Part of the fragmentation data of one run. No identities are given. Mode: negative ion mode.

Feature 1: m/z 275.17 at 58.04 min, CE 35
# DOMINANT
257.15
# TRACE
259.17

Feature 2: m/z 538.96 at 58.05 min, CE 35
# DOMINANT
431.13
# MINOR
475.33 492.59 493.62 530.46
# TRACE
169.08 502.02 510.11 521.51 529.53

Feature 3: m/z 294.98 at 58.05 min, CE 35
# DOMINANT
230.97
# MINOR
277.11
# TRACE
251.11

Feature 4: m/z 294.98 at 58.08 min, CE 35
# DOMINANT
230.98
# TRACE
251.16 277.04

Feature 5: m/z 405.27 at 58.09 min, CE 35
# DOMINANT
359.35
# MAJOR
341.36
# MINOR
361.08 369.84
# TRACE
165.88 287.77 308.87 367.16

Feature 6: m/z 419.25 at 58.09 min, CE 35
# DOMINANT
355.37 373.22
# MAJOR
401.17
# MINOR
337.28 343.22 345.56 375.57 384.35
# TRACE
201.26 215.23 237.38 265.18 297.08 313.59 351.69 383.12 402.49

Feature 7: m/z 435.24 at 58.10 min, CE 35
# DOMINANT
389.04
# MAJOR
400.05 417.17
# MINOR
179.00 236.98 247.31 255.42 258.46 289.03 315.16 321.09 331.26 335.41 339.14 342.96 354.12 366.77 371.50 392.08 399.25 418.27
# TRACE
349.84

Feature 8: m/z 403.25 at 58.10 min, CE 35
# DOMINANT
357.24
# MAJOR
339.35 385.05
# MINOR
172.93 275.35 289.31 305.33 306.96 311.24 323.08 343.40 351.94 358.64 359.57 365.10 366.20 366.89 371.36 385.80 394.97
# TRACE
303.12 387.31

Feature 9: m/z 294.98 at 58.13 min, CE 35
# DOMINANT
231.02
# TRACE
277.32 279.12

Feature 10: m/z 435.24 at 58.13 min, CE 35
# DOMINANT
416.92
# MAJOR
389.02 398.14 400.20
# MINOR
217.20 233.02 249.37 318.84 321.28 335.17 339.23 339.89 353.33 370.63 371.37 389.65 399.12 403.27 405.71 412.55 426.71
# TRACE
167.01

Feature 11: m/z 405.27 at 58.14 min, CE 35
# DOMINANT
359.22
# MINOR
341.43 370.19 387.02
# TRACE
309.03 387.75

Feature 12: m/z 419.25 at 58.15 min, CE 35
# DOMINANT
373.14
# MAJOR
355.16
# MINOR
321.10 374.40 375.32 384.08 400.81 402.94
# TRACE
277.20 334.26 345.17 347.45 382.95 401.78 404.27 409.83

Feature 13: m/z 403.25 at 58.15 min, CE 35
# DOMINANT
357.12 385.15
# MAJOR
339.30 393.97
# MINOR
171.26 247.16 253.39 261.06 289.36 307.04 323.43 329.10 340.95 347.20 358.93 360.02 361.27 366.65 368.18 369.53 375.18 395.54

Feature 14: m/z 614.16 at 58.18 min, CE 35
# DOMINANT
505.92 546.69 579.17 595.28 596.09
# MAJOR
401.19 483.95 516.37 554.11 568.27
# MINOR
228.01 469.95 480.40 514.05 517.77 529.05 549.59 571.96 577.95 583.69 593.60 597.27

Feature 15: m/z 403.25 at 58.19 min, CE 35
# DOMINANT
357.30
# MAJOR
339.29
# MINOR
173.26 243.23 261.11 289.03 311.02 317.80 325.40 328.76 335.04 358.05 359.54 365.95 367.08 369.55 385.36 386.19 395.54
# TRACE
299.43 307.18 309.57

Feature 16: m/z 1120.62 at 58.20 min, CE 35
# DOMINANT
1054.46 1061.28 1120.93

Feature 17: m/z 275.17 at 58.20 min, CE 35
# DOMINANT
257.24

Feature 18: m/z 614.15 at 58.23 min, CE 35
# DOMINANT
577.59 595.92
# MAJOR
454.08 513.31 568.07 569.44 604.49
# MINOR
412.31 419.97 517.68 525.27 528.91 550.23 551.43 556.18 565.95 567.10 570.60 576.28 596.82 603.79 605.13

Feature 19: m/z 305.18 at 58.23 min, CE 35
# DOMINANT
287.20
# MINOR
227.10 243.32 261.10 269.22
# TRACE
175.06 208.98

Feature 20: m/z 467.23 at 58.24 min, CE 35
# DOMINANT
420.65 421.47 449.20
# MAJOR
424.05
# MINOR
220.87 223.90 237.15 282.56 320.87 330.85 335.40 378.13 381.09 382.97 395.57 417.61 430.36 431.25 443.46 450.35 457.41 458.89

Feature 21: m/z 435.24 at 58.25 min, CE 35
# DOMINANT
389.14 417.02
# MAJOR
353.46 391.82 413.19 418.02
# MINOR
144.99 231.49 277.33 304.96 344.93 363.93 367.05 371.32 373.26 381.07 395.41 398.05 398.73 399.39 400.26 425.93

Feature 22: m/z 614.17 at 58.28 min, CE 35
# DOMINANT
549.82 568.21 577.91 595.78
# MAJOR
245.93 297.96 551.14 558.71 586.19 591.10
# MINOR
274.80 500.41 519.12 525.87 530.27 534.58 573.28 575.87 594.45 597.55 600.81 613.93

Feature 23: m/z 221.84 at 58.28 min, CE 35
# DOMINANT
203.88
# MINOR
176.96 205.17
# TRACE
176.11 177.89 206.04 221.78

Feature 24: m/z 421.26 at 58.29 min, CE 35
# DOMINANT
357.36 375.31 402.96
# MAJOR
339.22 385.22 386.27
# MINOR
155.26 159.17 237.49 239.06 293.16 309.02 318.94 325.34 329.14 341.17 347.06 353.30 377.37 379.29 411.51 421.09

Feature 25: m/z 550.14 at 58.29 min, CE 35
# DOMINANT
454.23
# MAJOR
219.94 514.33
# MINOR
201.89 265.27 409.77 449.11 462.03 478.00 503.72 504.52 506.48 523.14 528.58 530.17 531.84 532.95 536.42 541.35
# TRACE
408.93 430.45 519.79

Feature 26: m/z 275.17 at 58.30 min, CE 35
# DOMINANT
257.25
# TRACE
231.03 259.46

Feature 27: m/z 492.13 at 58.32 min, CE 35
# DOMINANT
456.28
# MAJOR
445.46 454.31
# MINOR
406.93 446.36 455.30

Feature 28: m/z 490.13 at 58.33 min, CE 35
# DOMINANT
454.30
# MINOR
471.80
# TRACE
452.03

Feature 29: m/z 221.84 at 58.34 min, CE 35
# DOMINANT
203.94
# MINOR
177.13 177.92 203.32 205.08

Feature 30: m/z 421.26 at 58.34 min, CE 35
# DOMINANT
375.25
# MAJOR
325.41 357.19 386.25 403.08
# MINOR
141.86 171.07 204.10 255.05 271.26 293.13 311.98 343.42 362.75 376.98 383.49 384.22 385.24 401.15 404.08
# TRACE
339.15 367.13

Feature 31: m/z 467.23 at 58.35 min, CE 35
# DOMINANT
421.18
# MINOR
248.04 355.20 371.09 383.10 397.82 409.12 419.57 423.31 431.46 444.44 448.11 449.07 449.87 452.72 457.68
# TRACE
317.17 392.71 400.72 406.18 406.96 409.98

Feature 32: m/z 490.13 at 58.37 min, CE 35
# DOMINANT
454.30
# TRACE
444.19 471.25

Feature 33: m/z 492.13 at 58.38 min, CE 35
# DOMINANT
456.25
# MAJOR
445.42 454.25 455.31
# MINOR
407.00 439.04 446.36
# TRACE
312.10

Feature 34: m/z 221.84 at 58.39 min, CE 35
# DOMINANT
203.78
# MINOR
134.93 194.13 206.41 222.00
# TRACE
201.30

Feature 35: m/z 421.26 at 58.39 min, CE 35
# DOMINANT
357.25 375.21
# MAJOR
385.04
# MINOR
300.13 325.23 339.05 341.30 349.17 352.85 374.07 376.25 377.15 383.66 386.24 399.10 402.67 403.51 404.14
# TRACE
198.87 215.12 273.50 298.78

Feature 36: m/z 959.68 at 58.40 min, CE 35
# DOMINANT
951.04
# MAJOR
915.27 931.50 941.09
# MINOR
745.39 852.86 932.38 933.01

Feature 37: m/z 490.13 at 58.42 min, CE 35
# DOMINANT
454.23
# MINOR
444.13

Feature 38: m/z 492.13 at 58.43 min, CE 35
# DOMINANT
456.26
# MAJOR
445.38 454.24 455.41
# MINOR
446.30 473.99
# TRACE
407.00 449.57

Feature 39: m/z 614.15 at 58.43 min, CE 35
# DOMINANT
538.92 605.91 613.86
# MAJOR
311.00 340.48 355.46 381.84 413.05 422.36 427.00 518.09 522.92 532.20 552.96 567.83 568.89 576.09 578.13 583.90 595.49 596.33
# MINOR
574.12

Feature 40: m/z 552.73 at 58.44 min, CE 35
# DOMINANT
456.29
# MAJOR
203.88 221.91 514.14 516.39
# MINOR
219.94 279.14 365.55 425.07 437.12 454.75 457.48 478.52 479.12 490.52 506.11 507.39 508.81 529.88 534.24 535.17 543.80

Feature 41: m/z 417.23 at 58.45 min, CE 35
# DOMINANT
353.28 371.29
# MAJOR
398.98
# MINOR
160.80 216.13 217.01 273.33 311.31 327.29 332.78 335.23 354.19 373.06 373.99 374.97 380.19 381.17 383.32 399.62 401.46 407.63 411.36

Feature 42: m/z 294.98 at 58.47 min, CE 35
# DOMINANT
230.96

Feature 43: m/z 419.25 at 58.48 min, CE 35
# DOMINANT
373.32
# MAJOR
355.27
# MINOR
289.54 321.37 357.28 375.30 381.69 383.60 401.16 411.34
# TRACE
179.97 201.14 260.74 337.36 391.22 415.46

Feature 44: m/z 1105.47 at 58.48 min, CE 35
# DOMINANT
976.36 1083.45
# MAJOR
1087.31 1105.54

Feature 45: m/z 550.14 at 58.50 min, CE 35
# DOMINANT
219.80 454.24
# MAJOR
504.26 514.30
# MINOR
201.86 400.43 476.12 503.29 506.52 512.22 515.51 532.11 534.06 537.60 541.43 550.13
# TRACE
160.91 451.12 470.49 478.15 482.44 530.12

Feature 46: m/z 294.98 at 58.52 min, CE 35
# DOMINANT
230.97
# TRACE
277.24

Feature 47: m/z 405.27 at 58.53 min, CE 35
# DOMINANT
359.22
# MINOR
341.49 369.62 387.31
# TRACE
311.13 361.37 370.43

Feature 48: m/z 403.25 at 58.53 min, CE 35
# DOMINANT
357.18 385.06
# MAJOR
339.21 367.21
# MINOR
210.87 215.06 219.23 243.13 248.91 289.01 327.14 328.99 331.69 355.16 359.19 366.20 368.35 383.01 387.44 394.37 395.08
# TRACE
197.06

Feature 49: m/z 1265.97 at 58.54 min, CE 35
# DOMINANT
1106.00
# MAJOR
1220.43
# MINOR
1006.15 1086.40 1223.24

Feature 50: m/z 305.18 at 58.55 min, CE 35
# DOMINANT
287.21
# MINOR
174.87 227.21 243.34 269.24
# TRACE
271.22

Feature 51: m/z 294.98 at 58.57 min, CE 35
# DOMINANT
230.97

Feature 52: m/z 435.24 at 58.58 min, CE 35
# DOMINANT
375.28 389.06 399.16 400.08
# MAJOR
293.30 371.35 390.24 416.90
# MINOR
134.95 237.04 247.89 281.21 291.23 296.28 315.20 321.16 335.61 339.23 373.35 394.34 398.16 415.08

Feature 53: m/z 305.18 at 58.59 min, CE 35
# DOMINANT
287.22
# MINOR
227.20 243.24 258.88 269.31

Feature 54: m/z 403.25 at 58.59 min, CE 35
# DOMINANT
357.31
# MAJOR
339.34 356.68 385.23
# MINOR
289.23 307.17 308.08 310.87 315.46 345.22 351.02 359.45 367.13 380.57
# TRACE
190.01 203.02 253.11 335.14 361.17 365.22 368.11

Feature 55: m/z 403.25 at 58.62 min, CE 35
# DOMINANT
357.29 385.04
# MAJOR
307.03 339.39 367.28
# MINOR
233.29 261.05 310.83 315.19 324.19 331.43 383.15 385.78 393.56 394.19 394.91
# TRACE
162.95 185.16 255.35 346.09 358.76 375.12

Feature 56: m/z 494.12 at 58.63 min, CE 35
# DOMINANT
456.31 458.26
# MAJOR
455.29 457.32
# MINOR
447.27 448.00 475.92
# TRACE
397.45 434.05 464.55 467.19 476.80

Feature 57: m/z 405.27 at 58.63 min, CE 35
# DOMINANT
359.17
# MINOR
341.39 362.06 387.31
# TRACE
245.14 299.64 336.62 370.10 378.55 389.31

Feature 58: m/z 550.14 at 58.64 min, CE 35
# DOMINANT
454.34
# MAJOR
219.82 514.13
# MINOR
201.95 235.94 452.72 477.77 494.28 504.25 504.89 506.17 513.25 519.90 532.14 532.81
# TRACE
352.12 476.26

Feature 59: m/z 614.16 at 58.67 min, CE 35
# DOMINANT
568.22 595.97 605.21
# MAJOR
388.52 553.45 555.50 558.99 590.63 594.45 595.19 596.93 604.50
# MINOR
357.92 364.19 392.78 470.34 508.99 554.35 600.08

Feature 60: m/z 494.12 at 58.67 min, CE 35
# DOMINANT
456.32 457.22
# MAJOR
455.49 458.28
# MINOR
428.94 447.78 448.93 476.04
# TRACE
242.10 421.33 484.89

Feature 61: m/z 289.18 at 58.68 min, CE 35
# DOMINANT
271.24

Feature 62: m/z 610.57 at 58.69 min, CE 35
# DOMINANT
564.00 566.37 591.59 592.42
# MAJOR
433.64 436.59 510.33 525.97 572.05
# MINOR
235.33 280.16 289.17 345.10 350.20 514.31 528.94 532.02 552.01 555.06

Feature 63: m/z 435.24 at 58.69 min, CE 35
# DOMINANT
389.35 417.19
# MAJOR
353.27 361.10 366.45 391.23 434.86
# MINOR
250.16 261.28 275.33 321.98 335.42 355.46 367.16 371.39 372.73 388.07 396.90 398.98 407.32 418.18 426.72

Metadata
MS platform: LTQ-FT (Thermo Fisher Scientific)
This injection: blank injection
Study: LC-MS analysis of parsley
Accession: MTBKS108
